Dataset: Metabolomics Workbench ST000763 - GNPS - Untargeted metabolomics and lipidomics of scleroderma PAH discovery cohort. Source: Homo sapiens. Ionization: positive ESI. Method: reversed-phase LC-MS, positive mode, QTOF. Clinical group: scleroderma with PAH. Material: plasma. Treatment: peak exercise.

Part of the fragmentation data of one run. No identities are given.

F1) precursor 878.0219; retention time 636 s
578.519 100, 604.535 86, 577.516 72, 603.532 57, 576.506 36, 580.535 33, 575.502 22, 579.533 20, 860.777 13, 606.550 7, 265.253 4, 874.999 4

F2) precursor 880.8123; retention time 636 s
880.812 100, 580.528 19, 579.521 18, 606.544 14, 581.532 12, 607.544 10, 605.539 9, 578.518 9, 604.534 3, 577.511 3, 582.541 2, 583.546 2, 863.789 2, 576.507 1

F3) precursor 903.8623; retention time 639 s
604.537 100, 602.522 71, 603.534 66, 606.553 62, 601.519 41, 605.551 35, 886.794 24, 630.554 16, 578.523 9, 629.550 7, 577.519 5, 576.505 5, 868.782 4, 580.538 4

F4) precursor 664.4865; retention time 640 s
369.351 100, 629.529 16, 496.279 7, 367.343 5, 189.183 4, 577.441 3

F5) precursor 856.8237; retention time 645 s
582.542 100, 583.546 72, 581.540 64, 554.514 53, 553.509 44, 555.517 31, 580.532 30, 552.501 27, 773.536 8, 551.503 7, 761.498 7, 579.526 4, 578.534 4, 600.508 4

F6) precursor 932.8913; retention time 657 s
633.582 100, 659.598 67, 631.566 56, 605.550 55, 577.519 53, 603.532 10, 915.834 8, 549.488 4, 661.610 3

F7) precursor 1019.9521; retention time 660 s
1019.942 100, 369.351 20, 937.817 19, 737.693 2, 651.603 1, 885.786 1, 731.670 1, 1002.861 1

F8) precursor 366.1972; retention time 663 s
279.093 100, 88.113 79, 201.045 7, 223.107 6, 349.212 5, 331.250 5

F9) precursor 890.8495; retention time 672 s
890.845 100, 617.587 40, 593.584 39, 591.567 30, 873.827 9, 645.618 9, 603.535 8, 619.602 7, 589.551 6, 575.499 5, 577.509 2, 547.474 2, 605.554 1, 589.585 1

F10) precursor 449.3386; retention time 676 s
449.340 100, 59.063 43, 102.128 11, 362.210 4, 366.253 3, 366.223 2, 350.343 2, 88.112 2, 389.339 2, 366.287 1

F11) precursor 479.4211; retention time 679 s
88.113 100, 89.117 23

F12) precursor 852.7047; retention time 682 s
852.711 100, 579.531 33, 578.525 14, 817.664 14, 551.505 12, 552.512 9, 801.631 8, 553.508 6, 577.523 3, 835.673 3, 549.352 2, 787.605 2, 565.535 1, 369.349 1

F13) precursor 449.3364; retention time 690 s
449.340 100, 59.063 45, 102.128 5, 88.113 2

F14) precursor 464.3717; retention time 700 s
464.375 100, 74.098 73, 88.113 11, 447.118 4, 431.078 3, 417.318 2, 102.129 2, 381.221 2, 447.343 2, 377.237 2

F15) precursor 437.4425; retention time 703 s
88.113 100, 437.446 77, 377.245 14, 350.342 12, 102.129 6, 350.214 5, 392.288 4, 377.193 4, 420.329 4, 149.023 4

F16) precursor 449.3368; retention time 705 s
449.340 100, 59.063 46, 102.128 5

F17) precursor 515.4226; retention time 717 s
515.416 100, 455.222 23, 88.113 21, 329.214 21, 143.017 17, 437.213 10, 414.271 7, 102.128 7, 413.265 4, 89.116 3, 115.020 3, 55.021 2, 161.026 2, 125.110 2

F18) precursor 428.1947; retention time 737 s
102.129 100, 428.199 74, 88.113 73, 271.154 6, 185.119 5, 341.209 4, 116.143 4

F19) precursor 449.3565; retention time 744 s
59.063 100, 102.129 8

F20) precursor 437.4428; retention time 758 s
88.113 100, 437.447 68, 377.246 13, 350.341 12, 350.221 5, 102.128 5, 149.023 4, 392.287 4, 377.196 3

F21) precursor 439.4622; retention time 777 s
88.113 100, 439.463 73, 352.357 14, 102.129 11, 422.359 5, 352.204 4

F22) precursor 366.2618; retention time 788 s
279.093 100, 88.113 72, 366.264 25, 201.046 11, 331.254 4

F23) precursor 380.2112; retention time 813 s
102.129 100, 380.215 52, 279.094 45, 88.114 17, 363.307 6, 259.937 5, 201.048 4, 301.879 4, 297.154 4, 319.878 3

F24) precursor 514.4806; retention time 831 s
514.482 100, 88.113 90, 413.265 56

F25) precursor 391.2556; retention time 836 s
149.023 100, 167.034 14, 279.159 9, 71.087 3

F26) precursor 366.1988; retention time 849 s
279.093 100, 88.113 73, 366.199 34, 201.046 11, 223.107 4, 331.250 4

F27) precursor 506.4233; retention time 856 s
116.144 100, 506.420 50, 88.113 21, 102.128 5

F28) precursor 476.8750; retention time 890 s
347.996 100, 460.285 94, 398.852 71, 263.015 71, 269.034 62, 128.954 61, 432.970 58, 458.887 55, 394.234 55, 394.222 39, 417.144 32, 416.919 32, 356.931 30, 329.848 29

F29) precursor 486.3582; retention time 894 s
486.355 100, 88.113 36, 399.254 3, 59.063 3, 398.076 2, 102.128 2, 469.406 1

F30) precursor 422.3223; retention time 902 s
88.113 100, 422.322 94, 327.040 26, 149.024 21, 315.003 16, 387.323 15, 102.129 14, 405.335 9, 335.206 9, 405.145 8, 405.306 8, 339.191 7, 127.112 5, 296.987 5

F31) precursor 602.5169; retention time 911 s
602.516 100, 88.113 44, 217.123 3, 542.859 3, 585.348 2, 555.267 2, 525.224 1

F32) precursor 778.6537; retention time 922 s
743.623 100, 778.658 96, 473.330 28, 221.047 18, 761.634 12, 725.608 9, 461.294 6, 237.042 4, 731.583 3, 489.322 3, 713.579 3

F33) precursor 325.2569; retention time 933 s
88.113 100, 238.156 18, 264.986 15, 242.186 12, 223.108 10, 208.170 7, 84.081 5, 196.145 5, 283.178 5, 222.977 5, 308.259 4, 224.178 4, 196.113 3, 102.128 3

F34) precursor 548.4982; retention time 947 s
475.416 100, 548.502 93, 419.351 84, 149.060 37, 167.070 19, 531.475 16, 107.049 16, 489.250 7, 163.110 6, 102.128 5, 88.113 3, 461.283 3

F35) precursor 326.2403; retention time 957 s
88.113 100, 309.228 13, 265.990 9, 239.150 8, 265.956 6, 89.116 6, 102.129 5, 266.987 5, 223.978 4

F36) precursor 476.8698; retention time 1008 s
356.924 100, 263.017 83, 347.996 72, 460.287 38, 88.115 36, 128.952 36, 269.030 26, 432.912 22, 414.824 22, 86.099 20, 433.040 15, 107.965 15, 416.892 14, 416.959 14

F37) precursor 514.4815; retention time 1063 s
514.481 100, 88.113 86, 413.264 67, 102.127 4, 479.299 3

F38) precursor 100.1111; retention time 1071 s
100.112 100, 55.058 84, 83.087 66, 53.043 4, 58.067 3

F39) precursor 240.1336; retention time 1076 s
240.134 100, 127.086 51, 85.041 18, 198.088 8, 153.101 6, 223.121 5, 198.129 5, 195.122 5, 198.165 5, 164.076 5, 84.081 4, 180.978 3, 223.148 3, 157.096 3

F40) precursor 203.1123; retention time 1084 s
82.999 100, 143.056 81, 101.010 67, 203.110 44, 188.130 24, 143.020 21, 102.094 16, 101.954 15, 173.111 14, 161.997 13, 186.126 12, 143.035 11, 161.093 10, 111.003 9
